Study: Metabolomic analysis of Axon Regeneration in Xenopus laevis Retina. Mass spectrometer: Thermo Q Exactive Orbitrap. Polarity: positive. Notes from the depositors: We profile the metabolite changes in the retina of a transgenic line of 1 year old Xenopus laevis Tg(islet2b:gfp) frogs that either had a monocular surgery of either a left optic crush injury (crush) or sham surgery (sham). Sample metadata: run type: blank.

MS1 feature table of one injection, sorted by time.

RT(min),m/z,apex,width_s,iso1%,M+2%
5.69,271.1510,2.3e5,10,-,-
5.69,285.3339,2.1e5,9,-,-
5.69,305.1476,1.9e5,5,11,37
5.69,342.1012,1.9e5,20,22,-
5.69,210.1332,1.8e5,9,9,-
5.69,111.0918,1.5e5,9,-,-
5.69,187.0938,1.5e5,9,-,-
5.69,263.0884,1.4e5,9,-,-
5.69,256.2993,1.4e5,9,-,-
5.69,341.2655,1.3e5,9,19,-
5.69,114.1279,1.1e5,10,-,-
5.69,129.1386,1.1e5,7,-,-
5.69,173.0782,9.9e4,9,-,-
5.69,257.1354,9.5e4,9,-,-
5.69,146.1650,9.4e4,9,-,-
5.69,355.2811,8.4e4,9,21,-
5.69,204.2198,7.8e4,7,-,-
5.69,301.1615,7.6e4,10,15,-
5.69,245.1355,7.3e4,9,12,-
5.69,298.3098,5.8e4,8,23,-
5.69,202.1910,5.2e4,7,-,-
5.69,227.1249,5.1e4,9,-,-
5.69,201.1094,4.9e4,9,-,-
5.69,199.9903,4.8e4,4,-,-
5.69,229.1043,4.5e4,9,-,-
5.69,277.1135,4.4e4,9,21,-
5.69,196.1441,4.1e4,9,-,-
5.69,325.1538,3.9e4,9,-,-
5.69,146.0186,3.7e4,8,-,-
5.69,231.1199,3.5e4,9,-,-
5.69,495.0896,3.5e4,22,31,17
5.69,286.0639,3.4e4,6,42,-
5.69,231.2175,2.9e4,7,-,-
5.69,318.2916,2.8e4,8,21,27
5.69,275.1703,2.7e4,8,-,-
5.69,259.1148,2.6e4,9,-,-
5.69,511.0846,2.6e4,10,28,-
5.69,214.0059,2.5e4,7,-,-
5.69,289.1405,2.4e4,9,-,-
5.69,174.1850,2.2e4,9,-,-
5.69,264.1365,2.1e4,4,-,-
5.69,245.0991,2.0e4,9,-,-
5.69,169.1333,2.0e4,9,-,-
5.71,217.1043,3.1e5,7,8,-
5.71,301.0746,2.2e5,10,-,-
5.71,255.1561,2.1e5,9,15,-
5.71,146.9801,2.0e5,9,-,-
5.71,213.1093,1.9e5,9,10,-
5.71,229.1406,1.1e5,9,13,-
5.71,127.1229,1.1e5,9,-,-
5.71,327.2499,8.9e4,9,19,-
5.71,118.1227,8.2e4,9,-,-
5.71,387.0863,5.2e4,10,29,-
5.71,141.1020,4.1e4,7,-,-
5.71,243.1199,3.2e4,9,-,-
5.71,196.0036,3.1e4,9,-,-
5.71,157.0970,2.8e4,9,-,-
5.71,225.0716,2.5e4,8,-,-
5.71,141.1384,2.5e4,7,-,-
5.71,165.0507,2.4e4,6,-,-
5.71,168.1129,2.3e4,9,-,-
5.71,457.2763,2.0e4,12,-,-
5.73,114.1108,3.9e4,9,-,-
5.73,224.1852,2.8e4,9,-,-
5.74,222.1696,7.1e4,9,-,-
5.74,278.2320,2.7e4,9,-,-
5.74,182.1385,2.5e4,9,-,-
5.76,130.1589,2.2e5,12,8,-
5.76,324.1505,1.9e5,12,-,-
5.76,280.0961,1.6e5,12,-,-
5.76,251.1848,8.8e4,12,-,-
5.76,250.2008,5.9e4,11,-,-
5.76,210.1696,4.3e4,12,-,-
5.87,217.1043,3.0e5,10,-,-
5.87,551.3544,2.6e4,25,40,-
5.87,389.2501,2.3e4,35,-,-
5.87,639.4067,2.2e4,14,41,-
5.87,371.0915,2.1e4,14,-,-
5.87,669.4173,2.1e4,14,-,-
5.92,551.2523,3.2e4,23,-,-
5.93,625.3911,2.4e4,15,-,-
5.94,579.1603,2.2e4,23,-,-
5.96,217.1043,3.2e5,5,-,-
5.96,102.1280,2.5e5,6,-,-
5.96,196.2057,1.9e5,11,13,-
5.96,261.1304,1.8e5,11,-,-
5.96,305.1564,1.6e5,14,13,-
5.96,255.1561,1.5e5,5,14,-
5.96,111.0918,1.4e5,6,-,-
5.96,182.1901,1.3e5,22,-,-
5.96,296.2426,1.3e5,7,15,-
5.96,315.1772,1.2e5,14,16,-
5.96,259.1511,1.1e5,7,-,-
5.96,349.1826,1.1e5,24,-,-
5.96,353.1446,9.8e4,26,27,-
5.96,127.1229,9.6e4,6,-,-
5.96,104.1073,7.8e4,7,-,-
5.96,393.2086,7.3e4,14,15,-
5.96,125.1073,7.3e4,7,8,-
5.96,332.3305,7.0e4,11,-,-
5.96,336.2737,5.4e4,10,22,-
5.96,100.1124,5.1e4,6,-,-
5.96,139.1228,4.3e4,7,-,-
5.96,97.0764,4.3e4,6,-,-
5.96,201.1094,3.9e4,5,-,-
5.96,240.1801,3.9e4,10,-,-
5.96,437.2349,3.6e4,25,19,-
5.96,272.1544,3.4e4,11,29,-
5.96,90.0918,3.4e4,5,-,-
5.96,493.3126,3.2e4,14,-,-
5.96,425.2864,3.1e4,22,29,-
5.96,287.1459,3.1e4,11,-,-
5.96,300.3255,3.1e4,6,-,-
5.96,537.3388,3.1e4,25,33,-
5.96,595.3806,2.9e4,13,-,-
5.96,299.1823,2.8e4,10,-,-
5.96,507.3284,2.8e4,22,31,-
5.96,202.1910,2.7e4,7,-,-
5.96,373.2189,2.6e4,35,-,-
5.96,317.1928,2.6e4,26,-,-
5.96,225.0716,2.6e4,7,-,-
5.96,155.1540,2.5e4,7,-,-
5.96,287.1823,2.4e4,14,-,-
5.96,183.1620,2.4e4,6,-,-
5.96,257.3026,2.3e4,8,-,-
5.96,95.0607,2.3e4,7,-,-
5.96,252.2164,2.2e4,5,-,-
5.96,385.2917,2.2e4,12,-,-
5.96,391.1926,2.1e4,11,-,-
5.96,683.4329,2.1e4,14,-,-
5.96,121.9744,2.0e4,7,-,-
5.96,85.0765,2.0e4,7,-,-
5.96,350.1661,2.0e4,22,-,-
5.96,165.0507,1.9e4,6,-,-
5.96,75.0940,1.9e4,5,-,-
5.97,319.1632,1.8e5,4,13,43
5.97,83.0609,9.7e4,7,-,-
5.97,305.1476,7.9e4,4,-,-
5.97,304.2992,6.8e4,11,25,-
5.97,371.2397,5.5e4,35,21,-
5.97,329.1928,4.5e4,35,-,-
5.97,581.3649,3.0e4,14,31,-
5.97,264.0917,3.0e4,11,-,-
5.97,307.1430,2.7e4,4,-,-
5.97,216.2260,2.1e4,6,-,-
5.97,481.2611,2.1e4,14,-,-
5.97,106.0865,2.0e4,6,-,-
6.10,100.1124,4.3e4,10,-,-
6.10,88.1125,3.1e4,10,-,-
6.10,85.0765,2.3e4,3,-,-
6.10,90.0918,2.3e4,10,-,-
6.11,113.1075,3.0e5,9,9,-
6.11,217.1043,2.1e5,9,8,-
6.11,102.1280,1.9e5,10,-,-
6.11,256.2993,1.2e5,5,16,-
6.11,111.0918,1.0e5,9,8,-
6.11,232.1151,7.3e4,4,8,-
6.11,127.1229,7.0e4,9,-,-
6.11,327.2499,6.7e4,9,-,-
6.11,355.2811,5.8e4,9,23,-
6.11,304.2992,5.7e4,9,24,-
6.11,277.1135,4.8e4,5,-,-
6.11,114.1279,4.7e4,9,-,-
6.11,146.1650,4.1e4,5,-,-
6.11,298.3099,3.8e4,5,25,-
6.11,315.2136,3.2e4,11,18,-
6.11,225.0716,2.9e4,4,-,-
6.11,141.1020,2.5e4,5,-,-
6.11,279.0836,2.4e4,5,-,-
6.11,158.9639,2.3e4,4,-,-
6.11,264.0917,2.2e4,9,-,-
6.11,300.3255,2.0e4,5,-,-
6.11,168.1129,1.9e4,8,-,-
6.11,318.2916,1.9e4,5,-,-
6.11,172.9795,1.9e4,4,-,-
6.13,255.1561,1.2e5,8,14,-
6.13,144.9820,1.1e5,4,-,-
6.13,213.1093,1.0e5,9,10,-
6.13,215.2227,8.9e4,4,-,-
6.13,187.0938,6.2e4,8,-,-
6.13,257.1354,6.2e4,9,-,-
6.13,229.1407,6.0e4,9,-,-
6.13,146.9801,4.7e4,4,-,-
6.13,227.1249,3.1e4,9,13,-
6.13,226.9511,3.1e4,4,-,-
6.13,319.1632,2.7e4,4,-,-
6.13,201.1094,2.6e4,9,-,-
6.13,165.0507,1.9e4,4,-,-
6.13,196.0036,1.9e4,4,-,-
6.20,83.0609,8.5e4,10,-,-
6.20,104.1073,6.0e4,4,-,-
6.20,97.0764,4.0e4,5,-,-
6.28,130.1590,1.1e5,10,-,-
6.28,250.2008,2.6e4,7,-,-
6.29,113.1075,2.5e5,9,-,-
6.29,217.1043,1.3e5,9,-,-
6.29,75.1004,1.1e5,9,2,-
6.29,83.0609,9.2e4,4,-,-
6.29,305.1564,7.4e4,10,-,-
6.29,97.0764,3.5e4,9,-,-
